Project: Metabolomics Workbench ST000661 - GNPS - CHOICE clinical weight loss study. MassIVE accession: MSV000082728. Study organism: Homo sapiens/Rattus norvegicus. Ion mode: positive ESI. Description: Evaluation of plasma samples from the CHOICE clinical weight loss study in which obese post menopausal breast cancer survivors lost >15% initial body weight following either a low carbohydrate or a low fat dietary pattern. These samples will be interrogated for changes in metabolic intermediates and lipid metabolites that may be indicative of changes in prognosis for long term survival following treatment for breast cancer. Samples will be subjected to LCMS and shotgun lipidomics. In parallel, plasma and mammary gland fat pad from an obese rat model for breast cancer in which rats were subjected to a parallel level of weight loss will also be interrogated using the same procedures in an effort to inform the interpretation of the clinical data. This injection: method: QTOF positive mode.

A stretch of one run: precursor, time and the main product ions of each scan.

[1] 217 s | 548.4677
251.203: 515; 270.079: 55; 279.232: 905; 531.431: 999; 531.475: 154

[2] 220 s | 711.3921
59.064: 94; 219.173: 15; 369.182: 31; 427.011: 15; 447.171: 13; 651.282: 31; 651.344: 21; 653.313: 31; 653.341: 55; 709.164: 27; 711.384: 999

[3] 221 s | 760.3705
163.114: 105; 195.044: 23; 219.187: 124; 430.076: 52; 486.148: 74; 542.211: 65; 592.189: 305; 648.248: 522; 704.281: 44; 704.316: 999; 704.359: 44; 760.377: 984

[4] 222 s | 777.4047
163.116: 47; 251.094: 47; 542.214: 230; 583.260: 161; 583.301: 71; 592.179: 108; 648.242: 232; 673.407: 77; 704.312: 697; 760.372: 999; 760.443: 20; 777.396: 516

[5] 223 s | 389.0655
116.969: 285; 134.978: 44; 152.990: 29; 195.036: 999; 329.010: 23; 371.053: 196; 389.064: 58

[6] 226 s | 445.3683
83.084: 41; 97.102: 89; 147.019: 164; 167.073: 175; 195.036: 315; 219.135: 200; 417.160: 200; 427.014: 186; 445.364: 999

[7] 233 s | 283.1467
114.963: 999; 171.021: 343; 181.090: 279; 195.034: 48; 224.105: 31; 224.145: 93; 227.083: 104; 241.163: 129

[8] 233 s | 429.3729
116.969: 109; 134.977: 29; 165.091: 248; 195.033: 866; 371.056: 759; 429.377: 999

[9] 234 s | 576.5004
81.071: 15; 109.104: 23; 137.129: 13; 159.118: 14; 163.150: 14; 261.213: 36; 279.230: 198; 279.253: 18; 305.246: 29; 375.360: 11; 389.334: 22; 429.372: 23; 447.335: 12; 453.375: 24; 523.442: 21; 523.462: 29; 541.471: 197; 559.473: 999; 559.511: 26; 576.498: 563

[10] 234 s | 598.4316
111.046: 16; 405.375: 999; 470.373: 76; 471.375: 109; 545.501: 70; 581.378: 72

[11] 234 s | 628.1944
73.050: 20; 149.043: 19; 207.033: 60; 223.064: 257; 241.072: 33; 265.017: 13; 266.998: 199; 281.051: 208; 285.006: 14; 297.082: 70; 339.945: 15; 341.017: 178; 353.953: 15; 355.070: 903; 371.101: 999; 389.104: 15; 429.087: 117; 445.118: 268; 445.147: 30; 593.159: 74; 611.169: 57; 628.194: 579

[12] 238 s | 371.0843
114.952: 32; 116.968: 496; 118.985: 34; 134.979: 50; 152.990: 24; 159.015: 16; 161.028: 30; 184.857: 32; 192.901: 16; 195.035: 999; 210.905: 11; 232.980: 14; 252.959: 28; 266.997: 16; 268.948: 109; 295.003: 48; 310.995: 136; 329.007: 347; 353.012: 30; 353.044: 108; 355.069: 70

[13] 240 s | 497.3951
59.064: 459; 497.392: 999

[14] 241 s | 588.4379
59.062: 27; 116.967: 8; 125.008: 8; 195.035: 181; 196.045: 16; 240.104: 43; 394.043: 28; 588.438: 999

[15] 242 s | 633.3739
116.969: 82; 152.991: 40; 195.036: 948; 195.059: 37; 268.993: 13; 299.138: 14; 299.166: 28; 498.134: 54; 498.154: 245; 571.172: 224; 615.161: 133; 615.183: 40; 616.177: 106; 633.379: 999

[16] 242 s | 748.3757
135.018: 46; 184.070: 24; 294.084: 41; 322.121: 60; 340.136: 11; 448.217: 50; 486.161: 39; 542.204: 115; 746.006: 16; 748.368: 999

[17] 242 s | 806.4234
59.065: 89; 184.070: 93; 413.268: 89; 415.206: 44; 416.212: 67; 612.199: 54; 618.410: 54; 748.381: 30; 788.115: 122; 806.431: 999

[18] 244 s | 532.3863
129.055: 57; 167.146: 32; 195.044: 314; 259.156: 121; 313.279: 192; 515.363: 57; 532.392: 999

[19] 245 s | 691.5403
184.071: 540; 437.286: 58; 437.312: 645; 437.340: 87; 673.521: 36; 691.534: 999

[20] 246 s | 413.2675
232.986: 421; 280.889: 54; 292.995: 192; 301.143: 223; 413.263: 999

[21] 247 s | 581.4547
302.219: 15; 302.235: 9; 527.484: 12; 545.475: 47; 581.450: 999

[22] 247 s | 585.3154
116.969: 129; 195.035: 999; 196.046: 19; 585.311: 117

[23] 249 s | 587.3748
116.968: 66; 195.035: 728; 196.040: 85; 201.050: 52; 217.020: 71; 393.033: 258; 393.304: 192; 395.104: 24; 477.213: 53; 587.366: 999

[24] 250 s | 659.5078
184.070: 999; 599.434: 144; 659.505: 454

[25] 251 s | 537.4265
59.064: 295; 108.029: 18; 195.036: 140; 477.324: 38; 535.718: 80; 537.422: 999

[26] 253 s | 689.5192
184.072: 400; 591.504: 30; 629.453: 20; 671.360: 32; 689.527: 999

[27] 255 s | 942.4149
116.973: 36; 195.035: 999; 542.202: 77; 748.360: 520; 748.409: 45; 939.496: 152

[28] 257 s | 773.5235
104.109: 17; 184.073: 125; 185.077: 17; 217.016: 6; 579.438: 72; 579.463: 166; 619.411: 21; 713.366: 77; 714.448: 22; 755.551: 102; 773.531: 999

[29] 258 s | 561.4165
81.071: 15; 83.087: 10; 117.070: 12; 137.094: 19; 161.137: 48; 165.091: 173; 195.041: 8; 205.119: 64; 321.270: 29; 429.364: 112; 445.365: 34; 515.478: 12; 525.427: 49; 525.468: 74; 543.371: 50; 543.473: 25; 543.507: 50; 544.328: 50; 544.443: 88; 561.415: 999

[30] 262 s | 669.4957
146.988: 27; 486.422: 113; 610.410: 182; 610.440: 148; 667.367: 57; 669.490: 999
